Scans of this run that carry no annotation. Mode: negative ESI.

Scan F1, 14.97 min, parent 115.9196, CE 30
77.956: 142
89.013: 176
99.924: 177
115.919: 1000

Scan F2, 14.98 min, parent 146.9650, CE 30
61.987: 1000

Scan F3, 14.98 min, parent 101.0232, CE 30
50.978: 437
59.013: 881
73.028: 1000
83.914: 448
101.023: 550

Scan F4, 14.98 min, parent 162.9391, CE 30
61.987: 1000
116.920: 39

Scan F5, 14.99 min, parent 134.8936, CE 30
50.020: 8
99.925: 13
134.894: 1000

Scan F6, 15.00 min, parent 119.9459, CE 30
61.987: 1000

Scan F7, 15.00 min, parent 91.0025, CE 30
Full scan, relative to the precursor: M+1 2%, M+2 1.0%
62.936: 967
63.125: 1000

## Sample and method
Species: Arabidopsis thaliana
Acquired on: Thermo Q Exactive HF hybrid Orbitrap
Preparation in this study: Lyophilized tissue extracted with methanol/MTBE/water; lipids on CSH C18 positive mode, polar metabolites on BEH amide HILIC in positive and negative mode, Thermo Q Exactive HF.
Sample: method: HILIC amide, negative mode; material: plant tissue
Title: Arabidopsis Nit1 knockout metabolomics
